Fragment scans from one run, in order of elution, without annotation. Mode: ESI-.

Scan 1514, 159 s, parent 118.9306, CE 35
m/z, I(rel) (%)
59.0135, 100

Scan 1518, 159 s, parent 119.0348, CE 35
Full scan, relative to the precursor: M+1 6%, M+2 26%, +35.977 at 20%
m/z, I(rel) (%)
59.0135, 100

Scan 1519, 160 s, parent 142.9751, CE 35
m/z, I(rel) (%)
59.0135, 100

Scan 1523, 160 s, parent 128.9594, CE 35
m/z, I(rel) (%)
78.5471, 85
103.3095, 100

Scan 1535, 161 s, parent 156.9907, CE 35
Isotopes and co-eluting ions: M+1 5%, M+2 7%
m/z, I(rel) (%)
59.0135, 100

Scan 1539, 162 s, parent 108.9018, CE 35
m/z, I(rel) (%)
51.3957, 90
68.7752, 93
80.9608, 84
93.1711, 78
106.4212, 100

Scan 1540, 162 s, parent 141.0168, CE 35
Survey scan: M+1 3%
m/z, I(rel) (%)
59.0135, 100

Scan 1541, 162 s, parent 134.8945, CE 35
m/z, I(rel) (%)
65.0142, 24
66.0094, 8
92.0250, 100
99.9253, 5
134.8941, 9

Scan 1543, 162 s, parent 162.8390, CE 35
m/z, I(rel) (%)
49.9997, 29
56.8936, 31
57.8936, 29
61.9880, 64
89.0239, 80
108.0644, 34
108.8449, 35
162.8385, 100

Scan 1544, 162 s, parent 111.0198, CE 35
m/z, I(rel) (%)
67.3396, 87
69.1728, 100
73.7407, 77
81.0891, 74
91.6555, 78
104.7474, 90
106.7340, 75
111.0195, 83

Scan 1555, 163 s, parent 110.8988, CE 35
m/z, I(rel) (%)
51.0258, 83
61.9522, 100
62.9950, 85
69.9837, 83
107.0680, 92

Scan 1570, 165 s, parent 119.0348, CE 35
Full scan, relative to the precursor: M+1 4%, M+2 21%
m/z, I(rel) (%)
59.0135, 100

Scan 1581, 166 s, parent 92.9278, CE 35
m/z, I(rel) (%)
51.9331, 45
59.0133, 100
65.0141, 73
65.9982, 47

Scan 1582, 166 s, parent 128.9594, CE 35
m/z, I(rel) (%)
55.4334, 88
55.5422, 72
58.7488, 87
74.7836, 85
82.1907, 100
84.0449, 77
87.1425, 80
97.3742, 84
99.1416, 77
125.6022, 88

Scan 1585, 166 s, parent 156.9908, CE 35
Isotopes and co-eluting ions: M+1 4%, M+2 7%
m/z, I(rel) (%)
59.0135, 100

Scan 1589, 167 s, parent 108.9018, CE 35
m/z, I(rel) (%)
53.0897, 89
62.2549, 97
101.1841, 96
105.2657, 100

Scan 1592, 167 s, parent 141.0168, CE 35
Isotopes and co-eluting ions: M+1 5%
m/z, I(rel) (%)
59.0135, 100

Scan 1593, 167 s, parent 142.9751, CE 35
m/z, I(rel) (%)
59.0135, 100

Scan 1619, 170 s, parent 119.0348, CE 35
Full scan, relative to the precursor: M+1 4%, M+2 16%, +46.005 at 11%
m/z, I(rel) (%)
59.0135, 100

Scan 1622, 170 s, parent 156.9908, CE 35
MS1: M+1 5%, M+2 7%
m/z, I(rel) (%)
59.0135, 100

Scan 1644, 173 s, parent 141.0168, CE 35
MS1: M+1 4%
m/z, I(rel) (%)
59.0135, 100

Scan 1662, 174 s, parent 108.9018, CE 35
m/z, I(rel) (%)
54.4987, 100
76.7316, 87
77.1948, 82
83.8516, 87
87.8033, 86
89.9736, 97
90.8721, 87
94.4841, 86
106.4146, 94

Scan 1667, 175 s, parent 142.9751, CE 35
m/z, I(rel) (%)
59.0135, 100

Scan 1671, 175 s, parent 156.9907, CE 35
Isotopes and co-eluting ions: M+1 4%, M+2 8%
m/z, I(rel) (%)
59.0135, 100

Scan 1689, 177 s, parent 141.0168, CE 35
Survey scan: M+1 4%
m/z, I(rel) (%)
59.0135, 100

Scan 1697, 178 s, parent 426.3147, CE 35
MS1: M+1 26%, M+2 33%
m/z, I(rel) (%)
59.0133, 100
61.9880, 36
66.0538, 23
176.8554, 25

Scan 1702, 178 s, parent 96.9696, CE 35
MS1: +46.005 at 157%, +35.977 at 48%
m/z, I(rel) (%)
60.9928, 100
62.9805, 17
65.0241, 16
75.0881, 17

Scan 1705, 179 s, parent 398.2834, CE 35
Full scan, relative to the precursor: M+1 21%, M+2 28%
m/z, I(rel) (%)
59.0135, 100
92.9275, 8
117.0188, 7
177.7820, 5

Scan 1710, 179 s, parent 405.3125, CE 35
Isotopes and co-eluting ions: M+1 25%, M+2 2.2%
m/z, I(rel) (%)
50.0706, 32
59.0134, 100
70.8784, 30
79.9157, 32
117.0187, 97
139.0007, 52
173.7942, 32
377.0512, 40

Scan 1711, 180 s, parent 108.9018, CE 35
m/z, I(rel) (%)
54.7161, 93
90.3975, 83
90.6158, 98
104.0348, 83
105.5670, 100

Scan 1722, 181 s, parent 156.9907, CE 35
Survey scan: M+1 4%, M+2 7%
m/z, I(rel) (%)
59.0135, 100

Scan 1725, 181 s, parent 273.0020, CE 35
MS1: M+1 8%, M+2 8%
m/z, I(rel) (%)
73.0291, 54
99.0084, 7
117.0189, 100

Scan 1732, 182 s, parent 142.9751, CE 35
m/z, I(rel) (%)
59.0135, 100

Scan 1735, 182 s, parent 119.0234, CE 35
m/z, I(rel) (%)
59.0135, 100

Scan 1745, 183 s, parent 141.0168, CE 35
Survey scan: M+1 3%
m/z, I(rel) (%)
59.0135, 100

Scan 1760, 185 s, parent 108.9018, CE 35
m/z, I(rel) (%)
62.4269, 97
69.3257, 83
70.0891, 100
74.1708, 76
79.4375, 78
85.1444, 87

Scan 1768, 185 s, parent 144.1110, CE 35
m/z, I(rel) (%)
60.0338, 34
68.0117, 33
90.9611, 38
101.0237, 36
107.0631, 33
144.1107, 100

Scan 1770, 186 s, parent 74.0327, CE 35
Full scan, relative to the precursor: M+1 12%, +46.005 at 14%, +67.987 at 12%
m/z, I(rel) (%)
50.2931, 89
51.1597, 100
57.6629, 92

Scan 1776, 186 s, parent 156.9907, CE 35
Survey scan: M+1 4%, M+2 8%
m/z, I(rel) (%)
59.0135, 100

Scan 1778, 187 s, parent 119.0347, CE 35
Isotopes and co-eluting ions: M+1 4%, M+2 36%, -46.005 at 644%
m/z, I(rel) (%)
59.0135, 100

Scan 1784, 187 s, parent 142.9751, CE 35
m/z, I(rel) (%)
59.0135, 100

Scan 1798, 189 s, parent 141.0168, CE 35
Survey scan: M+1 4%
m/z, I(rel) (%)
59.0135, 100

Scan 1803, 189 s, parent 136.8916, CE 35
m/z, I(rel) (%)
55.9110, 12
61.9878, 19
87.1106, 13
93.0343, 17
93.0453, 15
99.9253, 29
105.9795, 14
133.1753, 13
136.8912, 100

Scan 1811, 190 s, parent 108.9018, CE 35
m/z, I(rel) (%)
54.8934, 95
96.7424, 100
98.9172, 92

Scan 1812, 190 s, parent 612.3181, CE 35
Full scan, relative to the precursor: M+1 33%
m/z, I(rel) (%)
59.0135, 100
92.9276, 5
227.1072, 12

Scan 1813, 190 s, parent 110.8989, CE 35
m/z, I(rel) (%)
66.8994, 7
67.0298, 100

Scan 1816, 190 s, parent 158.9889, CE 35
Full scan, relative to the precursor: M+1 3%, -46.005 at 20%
m/z, I(rel) (%)
59.0135, 100
61.0176, 6

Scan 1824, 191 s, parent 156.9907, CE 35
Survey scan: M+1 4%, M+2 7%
m/z, I(rel) (%)
59.0135, 100

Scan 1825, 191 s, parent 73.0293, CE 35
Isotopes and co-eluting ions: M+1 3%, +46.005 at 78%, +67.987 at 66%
m/z, I(rel) (%)
50.0361, 69
73.0290, 100

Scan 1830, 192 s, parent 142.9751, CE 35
m/z, I(rel) (%)
59.0135, 100

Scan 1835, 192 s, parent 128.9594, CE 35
m/z, I(rel) (%)
54.5494, 94
62.3769, 93
63.5532, 87
69.1357, 84
72.0234, 93
84.0756, 91
92.8962, 78
111.5423, 100

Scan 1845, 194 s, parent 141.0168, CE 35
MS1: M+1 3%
m/z, I(rel) (%)
59.0135, 100

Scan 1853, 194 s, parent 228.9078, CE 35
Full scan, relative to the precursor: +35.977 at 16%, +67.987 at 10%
m/z, I(rel) (%)
59.0134, 45
72.9458, 33
77.9176, 31
114.0980, 37
154.9745, 100
172.8834, 35
181.1548, 32

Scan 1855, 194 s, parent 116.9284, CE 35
m/z, I(rel) (%)
73.0291, 100
99.0084, 6

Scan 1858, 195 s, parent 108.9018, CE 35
m/z, I(rel) (%)
59.8771, 89
63.5476, 98
92.8612, 91
97.0496, 100
101.1149, 89

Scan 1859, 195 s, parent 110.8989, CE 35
m/z, I(rel) (%)
67.0298, 100
85.0269, 11
97.0384, 10

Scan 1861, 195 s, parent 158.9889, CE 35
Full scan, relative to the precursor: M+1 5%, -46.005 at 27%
m/z, I(rel) (%)
59.0135, 100
61.0176, 6

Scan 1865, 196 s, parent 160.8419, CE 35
m/z, I(rel) (%)
59.0135, 75
63.0672, 35
66.0526, 34
73.0210, 37
74.0242, 36
142.1552, 34
150.9147, 38
160.8413, 100

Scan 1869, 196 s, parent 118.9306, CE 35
m/z, I(rel) (%)
59.0135, 100

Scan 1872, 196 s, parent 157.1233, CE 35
m/z, I(rel) (%)
59.0135, 100

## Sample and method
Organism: Vibrio cholerae
Acquired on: Thermo Fusion Orbitrap
Study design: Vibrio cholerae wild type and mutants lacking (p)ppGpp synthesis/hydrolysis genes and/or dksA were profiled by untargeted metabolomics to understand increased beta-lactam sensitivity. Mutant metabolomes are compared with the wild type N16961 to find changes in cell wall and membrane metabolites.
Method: hilic neg
Strain: N16961 background
Material: bacterial cells
Sample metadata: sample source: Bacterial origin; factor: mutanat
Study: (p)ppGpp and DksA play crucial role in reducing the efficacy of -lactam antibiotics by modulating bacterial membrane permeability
